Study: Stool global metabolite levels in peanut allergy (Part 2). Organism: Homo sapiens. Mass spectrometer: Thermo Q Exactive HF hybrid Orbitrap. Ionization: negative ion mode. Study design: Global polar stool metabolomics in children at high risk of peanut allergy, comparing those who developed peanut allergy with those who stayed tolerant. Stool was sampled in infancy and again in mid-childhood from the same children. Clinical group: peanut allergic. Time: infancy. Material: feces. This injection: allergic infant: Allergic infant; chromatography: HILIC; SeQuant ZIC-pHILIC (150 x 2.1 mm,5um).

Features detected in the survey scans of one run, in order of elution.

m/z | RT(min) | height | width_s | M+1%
161.024 | 11.03 | 5.7e4 | 11 | -
233.155 | 11.03 | 5.0e4 | 8 | -
299.088 | 11.03 | 4.9e4 | 9 | -
146.056 | 11.06 | 3.3e5 | 15 | -
318.096 | 11.06 | 3.3e5 | 12 | -
144.066 | 11.06 | 2.5e5 | 15 | -
87.044 | 11.06 | 1.7e5 | 23 | -
171.006 | 11.06 | 1.2e5 | 12 | -
184.059 | 11.06 | 1.1e5 | 16 | -
117.055 | 11.06 | 1.1e5 | 12 | -
352.147 | 11.06 | 5.9e4 | 9 | -
208.046 | 11.06 | 5.3e4 | 11 | -
130.061 | 11.09 | 2.2e5 | 14 | -
103.050 | 11.09 | 1.9e5 | 17 | -
127.039 | 11.09 | 1.0e5 | 8 | -
143.071 | 11.09 | 7.2e4 | 7 | -
177.022 | 11.09 | 6.7e4 | 13 | -
261.062 | 11.09 | 5.8e4 | 12 | -
91.037 | 11.09 | 5.3e4 | 13 | -
102.055 | 11.09 | 5.0e4 | 17 | -
162.039 | 11.12 | 2.2e5 | 16 | -
114.055 | 11.12 | 1.6e5 | 24 | -
483.170 | 11.12 | 9.9e4 | 13 | -
602.205 | 11.12 | 9.7e4 | 14 | -
161.531 | 11.12 | 8.3e4 | 17 | -
111.019 | 11.12 | 7.3e4 | 23 | -
456.183 | 11.12 | 6.9e4 | 9 | -
250.075 | 11.12 | 6.9e4 | 10 | -
147.066 | 11.12 | 5.4e4 | 17 | -
662.102 | 11.12 | 5.4e4 | 11 | -
174.985 | 11.12 | 5.1e4 | 8 | -
137.024 | 11.12 | 5.1e4 | 11 | -
293.008 | 11.14 | 3.2e5 | 15 | -
88.054 | 11.14 | 2.6e5 | 11 | -
162.113 | 11.14 | 1.8e5 | 17 | -
349.017 | 11.14 | 1.5e5 | 12 | -
99.044 | 11.14 | 9.8e4 | 6 | -
245.078 | 11.14 | 6.5e4 | 13 | -
365.109 | 11.14 | 5.5e4 | 20 | -
124.040 | 11.14 | 5.1e4 | 23 | -
